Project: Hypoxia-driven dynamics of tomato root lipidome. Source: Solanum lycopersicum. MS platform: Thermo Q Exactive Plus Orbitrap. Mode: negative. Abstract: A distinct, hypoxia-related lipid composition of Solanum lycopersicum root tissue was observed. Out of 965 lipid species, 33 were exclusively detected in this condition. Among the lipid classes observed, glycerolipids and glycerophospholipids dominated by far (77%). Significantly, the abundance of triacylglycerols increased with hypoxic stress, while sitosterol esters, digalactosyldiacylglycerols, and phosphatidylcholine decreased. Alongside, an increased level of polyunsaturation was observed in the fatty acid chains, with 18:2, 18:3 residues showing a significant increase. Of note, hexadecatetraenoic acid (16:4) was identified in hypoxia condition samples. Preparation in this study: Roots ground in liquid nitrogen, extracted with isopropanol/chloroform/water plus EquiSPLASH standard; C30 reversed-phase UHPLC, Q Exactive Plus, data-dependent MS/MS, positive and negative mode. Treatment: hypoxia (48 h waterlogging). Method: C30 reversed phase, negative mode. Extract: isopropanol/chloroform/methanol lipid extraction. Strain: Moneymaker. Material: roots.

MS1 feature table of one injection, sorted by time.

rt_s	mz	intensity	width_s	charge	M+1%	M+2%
562	109.0663	9.4e4	9	-	-	-
563	113.9875	3.6e5	5	-	-	-
565	638.4401	2.1e5	13	1	36	10
565	112.9807	1.0e5	2	-	-	-
565	142.9277	2.9e5	10	-	-	-
565	740.5141	1.4e5	7	1	20	-
566	113.0230	1.3e5	5	-	-	-
569	112.9461	1.0e5	5	-	-	-
570	113.9875	3.6e5	4	-	-	-
570	112.9808	1.0e5	3	-	-	-
570	158.9897	8.3e4	3	-	-	-
574	839.4981	7.0e5	6	1	47	14
574	770.4977	3.6e5	6	1	44	-
574	109.1778	1.8e5	6	-	-	-
576	118.9350	2.3e5	18	-	-	-
576	160.9172	2.1e5	45	-	-	-
576	102.9304	2.1e5	16	-	-	-
576	881.5025	2.0e5	9	-	-	-
576	115.9150	1.7e5	20	-	-	-
576	697.4895	1.5e5	8	-	-	-
576	160.8915	1.5e5	18	-	-	-
576	144.9161	1.3e5	17	-	-	-
576	144.9275	1.1e5	18	-	-	-
576	194.0350	1.0e5	18	-	-	-
576	637.4316	9.6e4	6	-	-	-
576	333.8560	7.7e4	19	-	-	-
577	789.5155	6.6e5	14	1	56	-
577	611.4080	6.1e5	14	1	37	-
577	118.9254	3.9e5	18	-	-	-
577	146.9222	2.6e5	13	1	16	-
577	325.1842	2.4e5	14	-	-	-
577	224.8797	2.3e5	19	-	-	-
577	159.0388	2.1e5	9	-	-	-
577	332.8262	2.0e5	14	-	-	-
577	754.5466	1.8e5	6	-	-	-
577	311.1686	1.6e5	14	-	-	-
577	236.0825	1.5e5	14	-	-	-
577	713.4957	1.3e5	14	-	-	-
577	148.9378	1.2e5	16	-	-	-
577	160.9899	1.2e5	19	-	-	-
